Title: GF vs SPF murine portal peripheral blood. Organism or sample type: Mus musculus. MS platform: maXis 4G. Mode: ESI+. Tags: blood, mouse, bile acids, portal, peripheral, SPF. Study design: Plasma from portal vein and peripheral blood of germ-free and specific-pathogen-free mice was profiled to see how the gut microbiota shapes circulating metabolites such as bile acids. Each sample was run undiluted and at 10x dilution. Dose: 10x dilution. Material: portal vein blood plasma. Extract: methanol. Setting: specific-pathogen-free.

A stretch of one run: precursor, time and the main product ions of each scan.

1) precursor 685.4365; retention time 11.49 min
# m/e,rel. int.
99.0665,104
108.0562,137
113.0766,125
194.0402,104
263.1008,113
280.1568,146
295.1490,131
341.0021,113
351.1445,110
353.2848,265
410.2749,140
462.2240,110
497.2682,113
511.1973,128
520.7257,134
525.3453,107
548.3779,119
571.3320,122
629.4862,113
668.5461,107
683.3656,250
685.4351,999

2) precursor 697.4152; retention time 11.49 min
# m/e,rel. int.
80.9491,74
183.0613,62
184.0712,87
193.0186,126
195.0932,60
210.0796,75
225.1040,60
246.1924,60
249.1102,64
267.0249,75
277.1599,60
297.0582,65
327.1729,60
335.1549,62
338.3407,74
397.1776,98
410.1958,80
419.3170,69
537.4241,78
605.5455,60
694.3457,83
697.4141,999

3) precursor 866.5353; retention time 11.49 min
# m/e,rel. int.
95.0872,189
146.9812,275
153.0969,193
166.9543,164
184.0749,507
223.0959,150
262.0518,196
263.2338,178
279.1098,157
329.1631,153
437.0997,150
502.3214,178
506.3679,246
527.2276,157
603.5310,999
604.5247,425
605.5645,171
625.4714,210
625.5218,368
749.5099,260
782.5953,161
808.5840,578

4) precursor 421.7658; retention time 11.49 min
# m/e,rel. int.
81.0709,403
84.0899,432
86.0940,653
118.0881,375
159.0350,586
164.0253,500
167.9773,451
176.9858,442
181.0331,461
181.0869,615
184.0734,999
191.0031,577
223.0997,384
240.0943,807
246.9881,384
249.2001,375
311.2882,672
329.1574,442
339.1679,586
349.8861,384
365.7061,384
419.2111,624

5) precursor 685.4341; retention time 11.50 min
# m/e,rel. int.
137.0609,102
150.9880,94
181.0787,87
184.0742,124
184.8981,78
193.0518,78
209.0726,76
222.1504,85
229.1328,81
269.9713,87
325.1713,85
353.1626,144
353.2791,163
367.8631,98
471.1146,87
518.2645,81
553.3431,81
667.6110,81
682.3448,111
683.2968,102
683.3477,215
685.4402,999

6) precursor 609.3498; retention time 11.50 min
# m/e,rel. int.
111.0471,52
123.0448,52
123.0830,47
138.0671,66
160.9903,47
195.0649,63
209.0850,83
210.1029,58
239.0859,50
248.9931,53
275.1602,47
313.1274,48
335.2206,58
337.1593,48
350.2595,50
422.2726,93
433.3259,70
506.3558,58
507.3549,50
607.3111,50
607.3626,57
609.3554,999

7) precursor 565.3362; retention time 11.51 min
# m/e,rel. int.
113.0606,91
123.1246,100
177.0549,72
184.0743,86
201.1102,72
211.0923,72
227.0830,74
253.1529,110
264.2715,112
309.3240,72
331.1286,72
339.1964,79
359.2766,88
373.6636,88
380.8360,76
393.1238,93
406.1731,124
521.3239,100
562.0942,72
563.4418,96
563.6339,74
565.3354,999

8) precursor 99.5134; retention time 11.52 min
# m/e,rel. int.
79.0018,260
79.9978,159
88.0056,862
92.9997,227
97.0115,999
98.0064,390

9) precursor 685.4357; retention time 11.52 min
# m/e,rel. int.
117.0921,84
169.0478,87
184.0708,120
186.0798,94
191.9612,87
239.0876,108
257.2209,84
269.1358,129
320.1065,87
328.0829,96
329.0995,108
337.1518,89
339.1695,82
353.2798,263
355.0799,94
355.1488,101
355.1793,103
365.1910,87
429.0782,84
681.6832,82
683.3489,94
685.4341,999

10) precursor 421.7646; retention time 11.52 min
# m/e,rel. int.
131.0865,516
137.0613,747
162.0714,494
166.0628,999
167.0385,702
172.1270,472
181.0304,691
181.0486,647
184.0765,790
189.0024,713
200.0853,450
201.0251,637
211.0232,461
251.0646,439
281.1091,637
334.1678,669
337.1640,878
339.1565,615
354.1991,472
399.7286,527
419.2217,450
420.2192,538

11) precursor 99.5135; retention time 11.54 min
# m/e,rel. int.
78.9981,145
79.9987,88
83.9981,97
88.0062,859
89.0038,265
97.0106,999
98.0087,205

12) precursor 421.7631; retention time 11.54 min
# m/e,rel. int.
86.0988,479
107.9663,125
161.0683,138
163.0164,272
181.0876,132
184.0727,338
187.0087,122
189.0069,172
199.0022,204
227.1438,135
228.0513,125
251.1311,188
258.0027,153
259.0653,144
261.0790,125
297.1476,125
337.1718,999
339.1557,285
359.2089,144
361.2473,138
366.6899,135
420.1985,132

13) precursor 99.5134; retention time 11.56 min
# m/e,rel. int.
79.0018,440
79.9981,112
87.0063,72
88.0059,999
89.0039,541
93.0026,104
97.0109,887
98.0096,461

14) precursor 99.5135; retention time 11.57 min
# m/e,rel. int.
81.0748,144
88.0054,419
89.0036,177
97.0115,909
98.0079,999

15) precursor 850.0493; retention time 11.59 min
# m/e,rel. int.
184.0779,413
221.1163,149
256.1304,81
277.2271,101
281.0551,75
286.9505,73
292.9996,85
307.0290,97
361.0645,79
487.2580,79
489.2953,87
506.3789,87
564.9547,101
652.0976,81
666.4667,85
783.6111,73
788.6003,73
807.9135,99
807.9974,999
808.9975,218
809.9962,95
850.0486,608

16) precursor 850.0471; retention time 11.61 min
# m/e,rel. int.
173.9982,73
184.0732,394
191.0668,82
197.0822,120
207.9459,71
227.9285,111
232.9326,105
261.1563,73
263.2140,71
304.1526,73
359.7788,74
473.2767,73
530.2983,82
597.5002,76
635.9440,84
675.9749,104
676.0264,76
679.8334,76
710.1098,74
775.2850,73
807.9925,999
823.5554,78

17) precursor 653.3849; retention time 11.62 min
# m/e,rel. int.
132.9859,78
139.0314,66
151.0724,89
207.1000,66
207.1446,68
215.0231,66
219.1014,71
243.0954,78
281.0613,85
291.0521,63
295.1862,70
337.1686,80
352.2414,61
373.1791,85
449.2589,113
507.3669,59
529.2770,71
605.5645,63
608.8309,80
650.4344,90
651.4558,63
653.3818,999

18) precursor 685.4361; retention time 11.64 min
# m/e,rel. int.
99.0457,29
109.0667,30
115.0835,25
121.1034,27
177.1120,28
195.0075,25
215.1377,28
239.1339,30
245.9975,25
251.1240,28
279.1208,25
296.9777,29
323.1380,28
325.1585,27
351.2774,45
353.2817,93
381.1579,32
396.7656,43
494.2036,33
587.0676,29
682.9812,32
685.4329,999

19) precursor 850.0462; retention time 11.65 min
# m/e,rel. int.
175.9907,91
184.0736,291
209.0819,103
212.9201,65
236.9577,98
246.9235,83
247.9919,72
266.1482,68
283.1194,65
317.9484,71
476.2212,65
478.3292,83
506.3554,72
511.2503,101
541.3021,66
665.4438,68
675.9750,148
789.5276,83
807.9974,999
810.0005,78
848.5108,98
850.0349,196

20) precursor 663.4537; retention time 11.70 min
# m/e,rel. int.
161.0624,105
184.0781,234
251.0535,111
264.8517,101
327.0821,284
383.1395,308
384.1406,186
439.2079,343
440.2097,210
495.2616,640
496.2756,280
549.2268,101
551.3278,264
607.3842,179
608.3741,107
608.4173,160
627.2881,98
644.6011,127
660.8531,114
661.3089,98
661.4552,116
663.4474,999

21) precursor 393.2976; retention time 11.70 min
# m/e,rel. int.
123.0775,57
141.1259,57
165.0273,57
169.1214,59
178.0940,65
184.0720,74
191.0307,46
197.1226,49
223.0691,55
265.2516,47
266.9349,49
293.7901,52
301.0538,47
306.9225,52
350.7733,63
368.2982,47
375.2033,49
391.0984,49
391.2024,82
391.2787,100
391.3178,62
393.2967,999

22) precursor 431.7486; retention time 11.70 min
# m/e,rel. int.
86.0979,654
103.0475,247
140.9913,381
163.0156,566
170.9955,293
183.1106,273
184.0731,999
184.9226,242
185.0765,288
197.0112,500
198.0278,299
209.0111,324
233.0739,288
243.0175,252
245.0426,247
254.1409,242
273.1335,309
341.1611,309
342.2150,247
385.1456,355
385.1856,293
393.3027,242

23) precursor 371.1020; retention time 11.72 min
# m/e,rel. int.
83.0508,141
91.0571,104
123.0484,129
129.0569,380
163.1534,104
187.9801,104
195.0983,147
214.1605,104
259.1555,113
265.0264,101
266.9968,282
268.9913,150
285.0138,542
286.0114,319
295.1626,101
297.0539,107
303.0453,123
355.0732,999
356.0778,496
369.1289,116
369.1923,215
371.1008,132

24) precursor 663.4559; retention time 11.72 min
# m/e,rel. int.
123.0426,74
153.0051,110
153.1370,71
171.0124,74
327.0785,419
328.0804,223
383.1403,359
439.2009,203
440.2073,218
441.2230,112
480.2600,97
483.3603,102
495.2619,999
495.7929,76
496.2698,337
551.3306,422
552.3358,218
607.4036,515
608.3926,273
643.5818,203
647.8459,93
663.4511,694

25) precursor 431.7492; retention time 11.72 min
# m/e,rel. int.
86.0987,522
125.0012,433
140.9834,251
143.0920,214
148.9880,198
157.0004,283
163.0189,388
167.0149,255
177.0003,210
184.0711,999
189.0194,210
191.0015,344
193.0170,222
194.9970,226
196.9952,251
199.0070,267
235.0803,473
237.0417,218
243.0651,230
382.1605,328
393.2939,348
429.2105,445

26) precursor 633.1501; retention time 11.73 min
# m/e,rel. int.
223.0638,42
225.0427,24
225.0666,21
227.0421,29
237.0946,14
268.0063,15
282.0555,12
285.0045,26
287.0110,25
297.0871,20
301.0624,19
357.0686,37
371.0990,52
372.0993,67
373.0979,44
374.1210,17
430.0972,15
431.0882,15
447.1130,19
448.1133,13
585.5321,13
633.1500,999

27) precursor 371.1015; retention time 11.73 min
# m/e,rel. int.
91.0579,299
92.0553,147
99.0460,211
113.1334,271
129.0526,354
137.9158,191
143.0235,147
167.1122,139
185.1340,135
217.1874,143
239.1081,199
241.1846,143
265.0074,167
266.9968,195
283.0250,151
285.0097,999
335.1907,151
347.9584,143
355.0726,784
356.0699,167
369.1857,275
371.1009,211

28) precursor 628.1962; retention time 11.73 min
# m/e,rel. int.
149.0440,146
207.0329,223
208.0359,113
223.0643,363
224.0715,155
225.0433,602
226.0413,164
266.9995,131
281.0478,214
285.0110,313
286.0130,119
299.0621,445
355.0710,695
356.0693,105
357.0683,145
371.1046,999
372.1019,398
373.1014,341
429.0820,168
445.1187,237
625.3157,108
626.3521,108

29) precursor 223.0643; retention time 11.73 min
# m/e,rel. int.
83.0546,96
102.9481,131
107.9758,107
113.0635,186
115.0748,96
132.0085,102
132.9568,113
133.0138,96
137.9646,459
143.9632,131
153.9571,154
155.0293,107
157.9803,93
159.9442,110
163.1334,128
182.9622,418
186.9698,96
200.9722,999
208.0321,122
209.0131,105
210.8768,96
223.0630,601

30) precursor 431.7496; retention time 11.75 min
# m/e,rel. int.
86.0969,491
112.9920,383
131.0023,408
140.9866,591
155.0032,583
163.0150,999
164.9946,758
168.9990,500
184.0715,858
189.0258,366
191.0003,799
214.9894,433
215.0236,458
217.0223,475
221.0451,366
223.0283,500
235.0762,366
237.0265,383
243.0696,500
346.1924,458
385.1592,391
393.2998,491

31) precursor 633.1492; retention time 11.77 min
# m/e,rel. int.
117.0734,75
165.0990,91
184.0790,91
209.1155,95
242.0751,81
263.1483,79
283.0453,75
301.0694,69
327.1777,93
329.1221,69
343.1620,73
356.0721,91
371.1137,103
372.1114,87
374.1090,81
378.2333,85
471.1689,75
547.4076,69
583.3130,87
618.0419,103
627.8752,75
633.1553,999

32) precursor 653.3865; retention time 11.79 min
# m/e,rel. int.
121.0981,75
126.0669,81
137.0590,78
165.0896,65
177.1092,64
184.0746,81
239.0867,64
268.1262,60
295.1175,67
297.1654,60
331.1368,60
364.2061,67
402.9880,60
406.7294,72
409.2155,72
419.1920,111
483.7837,73
537.2720,67
604.3285,88
650.4578,78
651.1428,98
653.3854,999

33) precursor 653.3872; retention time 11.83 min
# m/e,rel. int.
119.0869,66
123.0807,61
140.0733,59
184.0746,335
189.0102,113
232.0749,66
317.1618,70
341.1652,72
342.8679,59
357.1508,59
377.3418,122
392.2865,63
440.1961,70
539.1602,82
591.5381,59
600.4974,79
608.9749,84
611.0885,81
617.9081,150
637.5733,115
650.3331,75
653.3898,999

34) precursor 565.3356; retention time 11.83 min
# m/e,rel. int.
85.0305,63
123.0431,48
179.0102,113
215.0615,45
223.0929,64
235.0942,45
237.0653,45
264.2716,49
282.2818,161
282.3152,48
305.1313,49
308.2970,54
310.3093,230
351.7961,78
363.1411,54
393.2068,57
435.8086,46
465.4143,46
548.5356,48
562.1990,52
563.4756,64
565.3334,999

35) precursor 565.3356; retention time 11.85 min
# m/e,rel. int.
95.0885,103
163.0758,98
177.0884,112
193.1212,87
227.0869,114
228.0159,101
237.2127,87
287.1114,95
297.0323,106
312.3236,90
323.2177,136
329.1585,180
405.0310,131
414.9836,98
419.2479,112
437.1920,136
503.4456,106
506.3592,120
528.2117,95
546.2123,95
563.3560,114
565.3302,999

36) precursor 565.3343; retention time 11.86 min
# m/e,rel. int.
93.0575,68
157.0681,54
176.9863,49
184.0780,66
194.0152,46
243.0834,63
267.1216,56
282.2834,56
295.1528,55
299.3001,43
307.2580,43
310.3035,56
336.1535,43
345.1922,45
399.2236,46
465.8387,52
489.3111,43
500.2348,50
509.1734,49
535.1049,45
563.2767,49
565.3330,999

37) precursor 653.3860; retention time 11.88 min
# m/e,rel. int.
81.0708,62
112.1239,61
113.1328,72
123.0452,123
129.0597,72
170.0573,61
185.1169,126
209.0779,61
213.1136,57
218.1383,87
224.8315,61
239.0671,62
249.2596,86
295.1846,61
301.1779,69
309.1096,62
325.2704,77
334.7106,92
464.2979,67
507.3167,57
651.0087,62
653.3836,999

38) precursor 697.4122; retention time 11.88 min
# m/e,rel. int.
108.0556,65
117.0934,57
147.0646,47
155.0632,50
181.0270,50
183.0637,55
184.0747,211
193.0014,49
209.0809,57
236.0351,57
307.1598,51
315.9904,51
423.2312,50
439.3173,47
467.2885,53
504.2358,51
611.4854,49
624.2996,47
641.4608,46
676.6074,105
695.4918,51
697.4178,999

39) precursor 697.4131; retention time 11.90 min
# m/e,rel. int.
86.0962,47
89.0589,51
115.0770,75
123.1231,44
158.9713,49
175.1315,46
184.0738,85
189.1131,46
191.9888,55
200.1053,50
201.0245,55
207.0674,53
253.1423,58
302.8759,49
359.0356,74
451.1944,69
452.2605,49
534.3832,50
694.6129,93
695.4247,97
695.6188,53
697.4111,999

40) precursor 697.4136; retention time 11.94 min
# m/e,rel. int.
124.0821,93
169.0886,66
184.0714,148
211.0967,63
248.9914,79
260.0802,65
299.0737,112
337.1488,70
346.3209,101
355.0677,91
360.3263,66
383.3342,103
393.2808,75
439.3218,61
510.2159,61
523.3221,68
641.5198,72
683.5754,68
693.6208,187
695.3751,98
695.4630,63
697.4172,999

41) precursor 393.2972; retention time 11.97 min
# m/e,rel. int.
82.9465,116
123.0850,69
125.0213,111
141.1301,111
149.0241,301
150.0344,120
167.0395,185
178.9874,74
207.8928,83
209.0743,69
221.0111,69
245.0314,83
264.2776,106
273.1843,74
277.1383,97
294.0614,83
333.1454,72
337.1977,113
356.2555,76
379.3231,72
388.2690,139
393.3001,999

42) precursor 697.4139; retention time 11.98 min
# m/e,rel. int.
123.0416,117
175.1465,58
184.0710,82
209.0748,50
266.0931,56
266.9942,56
281.0134,71
309.1280,90
336.2055,52
351.2152,51
390.2733,54
401.1847,51
407.9963,55
507.3349,51
625.3134,94
638.6513,62
677.6055,87
687.5740,62
691.8732,55
693.6226,103
694.6075,85
697.4127,999

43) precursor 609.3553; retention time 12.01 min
# m/e,rel. int.
113.0601,28
119.0880,33
123.0438,26
123.0746,36
184.0749,95
206.7771,28
223.0553,39
225.0436,27
227.0881,36
255.1199,28
354.0567,39
365.2179,29
371.1102,26
423.2809,31
506.3586,34
537.2851,32
541.6865,32
574.5593,27
593.1659,33
607.2776,49
607.3251,39
609.3575,999

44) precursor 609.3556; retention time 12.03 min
# m/e,rel. int.
80.0552,45
123.0461,42
123.0870,29
141.0928,38
165.1672,38
167.0595,30
184.0716,145
201.9993,36
221.0468,29
227.0926,50
243.0926,35
251.1200,34
309.2708,36
311.0801,29
320.2343,33
337.1039,48
341.1564,60
395.2078,31
491.2607,38
607.3627,36
607.4551,61
609.3606,999

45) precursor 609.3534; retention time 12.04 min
# m/e,rel. int.
102.0692,46
141.0530,42
184.0749,74
185.0829,31
203.0318,43
209.0726,54
211.9693,34
216.0304,30
239.0578,34
247.0939,30
247.2471,39
252.9350,29
266.9929,31
271.1453,29
280.1229,34
286.9518,34
371.0975,57
388.2600,30
441.2428,68
606.3614,46
607.3162,60
609.3569,999

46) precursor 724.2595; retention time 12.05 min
# m/e,rel. int.
91.0559,45
117.0923,42
184.0747,51
223.0542,43
235.1316,54
307.1422,43
333.0367,101
359.0410,53
399.0739,67
495.2721,76
663.4625,112
667.2024,132
668.2130,56
683.1672,49
683.2289,999
684.2416,346
685.2325,304
685.4406,251
686.2258,93
686.4399,137
687.2269,52
711.4047,44

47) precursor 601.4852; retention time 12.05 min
# m/e,rel. int.
99.0463,83
121.0659,144
154.1682,87
164.9885,277
165.0888,121
165.9820,180
179.0000,347
180.9823,144
181.0948,129
194.9968,110
197.0117,303
198.9854,102
214.9880,121
229.0076,91
255.1119,83
267.0862,95
332.1559,85
429.2222,159
533.3049,95
599.4550,190
599.8342,99
601.4846,999

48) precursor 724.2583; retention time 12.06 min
# m/e,rel. int.
123.0399,302
184.0783,261
185.9825,183
333.0273,287
361.2719,160
383.1363,224
399.0578,216
458.2122,198
495.2623,201
503.3389,201
663.4465,242
664.4606,157
683.2324,999
684.2339,403
685.2401,451
685.4454,667
686.2391,157
686.4399,537
700.8740,183
721.4780,231
722.3893,168
724.2687,421

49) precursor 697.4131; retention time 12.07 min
# m/e,rel. int.
86.0972,48
123.0427,70
125.0036,47
139.0350,46
149.1361,49
151.0186,49
181.0835,66
184.0746,971
240.0780,51
245.1917,53
257.1060,59
257.2074,45
271.1566,48
325.3577,51
367.1665,83
383.3302,52
440.3140,48
447.1884,46
448.2217,45
693.6054,89
695.5768,59
697.4120,999

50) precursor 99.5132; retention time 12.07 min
# m/e,rel. int.
78.9992,194
80.9901,29
82.9376,42
85.9998,39
88.0060,435
89.0038,254
94.0009,49
97.0113,999
98.0074,187

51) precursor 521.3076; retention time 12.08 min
# m/e,rel. int.
80.9478,51
123.0460,64
125.1329,47
140.0518,56
161.1335,51
162.9113,60
166.0096,60
170.0551,47
180.8782,56
197.1171,64
221.0823,81
251.1286,81
271.9843,53
317.1701,49
321.1472,53
419.2861,62
431.3643,50
479.3788,47
481.2443,53
504.3329,61
519.3870,88
521.3070,999

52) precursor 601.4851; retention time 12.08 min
# m/e,rel. int.
82.1157,116
99.0499,109
125.0241,92
163.0749,101
169.0486,116
179.0012,572
180.9779,101
181.0022,309
194.9959,234
195.0986,94
198.9925,113
205.0172,121
213.0033,164
215.0227,113
229.0013,229
231.0128,111
271.0660,138
343.2097,109
506.3681,111
533.3024,104
544.7095,97
601.4833,999

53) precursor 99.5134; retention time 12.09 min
# m/e,rel. int.
79.0021,87
82.0669,77
87.0103,116
88.0067,612
92.9849,96
93.0038,105
93.1220,57
97.0114,999
98.0077,525

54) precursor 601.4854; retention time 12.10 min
# m/e,rel. int.
149.1352,85
167.0132,61
167.0675,62
179.0016,304
180.9788,215
183.0129,64
194.9976,169
196.0011,131
196.9741,88
197.0117,140
198.9949,114
205.1061,64
210.9922,261
213.0052,174
214.9911,154
228.9991,191
249.0837,120
265.0716,62
277.2292,68
383.1265,82
422.2542,80
601.4838,999

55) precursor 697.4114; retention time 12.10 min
# m/e,rel. int.
86.0989,52
151.0736,55
184.0753,999
185.0727,114
305.1766,77
331.1364,81
333.8454,51
342.9922,51
369.1873,51
407.2491,55
419.1425,54
438.1963,51
440.3154,69
466.3038,67
637.1478,47
653.2578,51
676.5972,70
694.4816,51
694.6055,83
695.4130,55
695.6290,73
697.4170,912

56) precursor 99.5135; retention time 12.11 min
# m/e,rel. int.
78.9984,177
83.9974,92
84.9967,78
88.0057,666
89.0040,357
97.0107,999
98.0086,408

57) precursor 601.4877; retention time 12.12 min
# m/e,rel. int.
165.0367,98
179.0016,415
180.9825,101
194.9992,255
197.0101,132
198.9935,86
210.9877,101
211.9904,70
213.0073,230
215.9881,111
229.0042,113
246.0090,70
247.0064,94
268.0845,74
281.1023,127
309.1287,175
404.9010,75
421.2106,70
507.3787,113
599.2975,117
599.5016,84
601.4852,999

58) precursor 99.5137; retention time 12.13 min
# m/e,rel. int.
79.0001,32
80.0000,330
88.0054,999
89.0050,481
97.0110,510
98.0109,417

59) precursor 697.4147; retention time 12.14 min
# m/e,rel. int.
86.0957,95
146.9137,55
184.0732,739
188.1102,81
271.1159,85
273.1874,54
290.9357,75
359.1570,49
383.3362,67
419.1889,75
447.2350,62
455.2444,55
463.2251,56
504.3504,57
531.9605,50
535.2760,65
644.3862,52
675.9621,56
693.6046,89
695.3290,57
695.6533,56
697.4084,999

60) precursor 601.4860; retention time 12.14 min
# m/e,rel. int.
90.0645,81
147.0808,86
164.9867,105
179.0008,380
180.9815,226
181.0829,79
194.9983,349
196.9920,84
197.0145,108
199.0001,83
199.9910,114
211.9931,77
213.0080,119
228.9987,303
240.0612,83
282.1149,88
338.8018,95
396.0476,84
447.1014,92
599.3500,114
599.4205,81
601.4843,999

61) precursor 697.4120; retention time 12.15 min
# m/e,rel. int.
125.0027,92
151.1484,41
181.0854,54
184.0748,500
185.0736,40
189.9766,38
195.0651,41
213.0502,38
232.0924,57
253.1097,41
262.2601,46
278.7162,43
325.9173,47
351.1739,37
359.1606,37
410.1190,41
441.3096,37
544.0692,39
677.6369,42
693.6235,82
695.4048,45
697.4149,999

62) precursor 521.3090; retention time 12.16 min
# m/e,rel. int.
123.0807,47
126.0314,35
147.0623,43
182.9704,37
185.1317,39
207.0259,43
209.9682,39
211.1015,43
254.8300,35
272.2632,47
323.1702,40
325.0258,44
333.1363,39
352.0415,39
381.1864,38
443.2701,38
449.9953,48
476.3016,38
481.2835,68
504.3560,38
519.3797,51
521.3098,999

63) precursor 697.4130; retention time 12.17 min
# m/e,rel. int.
80.9470,74
86.0970,49
184.0735,948
237.1077,49
250.1226,52
267.1251,107
325.1702,56
329.1399,52
337.2775,134
399.1042,57
433.0214,62
561.4653,53
639.5234,55
642.4930,57
659.4734,52
675.6210,57
676.6109,51
693.6066,88
694.6218,68
695.2396,88
695.6068,108
697.4136,999
